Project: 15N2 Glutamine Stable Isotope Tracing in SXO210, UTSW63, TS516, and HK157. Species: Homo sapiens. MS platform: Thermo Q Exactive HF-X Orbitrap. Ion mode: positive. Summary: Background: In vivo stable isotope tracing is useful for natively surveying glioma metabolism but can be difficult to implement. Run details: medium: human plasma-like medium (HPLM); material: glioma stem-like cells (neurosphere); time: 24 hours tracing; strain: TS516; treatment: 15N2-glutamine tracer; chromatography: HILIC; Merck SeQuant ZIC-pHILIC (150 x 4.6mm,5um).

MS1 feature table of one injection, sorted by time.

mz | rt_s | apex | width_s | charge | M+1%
184.919 | 652 | 6.4e4 | 36 | - | -
322.909 | 652 | 6.4e4 | 56 | - | -
162.899 | 652 | 6.4e4 | 98 | - | -
224.908 | 652 | 2.8e4 | 38 | - | -
94.929 | 653 | 1.7e5 | 139 | - | -
506.955 | 653 | 4.9e4 | 14 | - | -
544.911 | 653 | 2.9e4 | 13 | - | -
96.927 | 653 | 2.8e4 | 21 | - | -
303.902 | 653 | 2.5e4 | 32 | - | -
77.071 | 653 | 2.4e4 | 24 | - | -
319.875 | 653 | 2.3e4 | 20 | - | -
72.081 | 654 | 2.8e4 | 36 | - | -
196.877 | 655 | 4.1e4 | 19 | - | -
606.366 | 655 | 3.1e4 | 18 | - | -
118.064 | 655 | 2.8e4 | 9 | - | -
104.992 | 656 | 1.3e5 | 139 | - | -
320.872 | 656 | 6.7e4 | 43 | - | -
483.990 | 657 | 3.4e4 | 15 | - | -
118.065 | 657 | 2.7e4 | 13 | - | -
246.889 | 657 | 2.5e4 | 43 | - | -
174.895 | 657 | 2.4e4 | 20 | - | -
156.980 | 660 | 5.7e4 | 21 | - | -
236.997 | 661 | 1.3e5 | 11 | - | -
274.953 | 661 | 4.8e4 | 14 | - | -
224.838 | 661 | 3.3e4 | 9 | - | -
454.867 | 661 | 2.8e4 | 19 | - | -
252.971 | 662 | 1.2e5 | 12 | - | -
128.107 | 662 | 2.6e4 | 13 | - | -
176.875 | 663 | 5.9e4 | 52 | - | -
258.979 | 663 | 5.1e4 | 12 | - | -
194.997 | 663 | 2.6e4 | 9 | - | -
420.831 | 663 | 2.3e4 | 38 | - | -
266.864 | 665 | 5.3e4 | 106 | - | -
72.044 | 665 | 4.5e4 | 16 | - | -
372.070 | 665 | 2.6e4 | 59 | - | -
268.945 | 665 | 2.5e4 | 13 | - | -
328.160 | 665 | 2.3e4 | 14 | - | -
169.133 | 666 | 3.1e4 | 95 | - | -
85.076 | 666 | 2.4e4 | 40 | - | -
90.074 | 667 | 4.5e4 | 23 | - | -
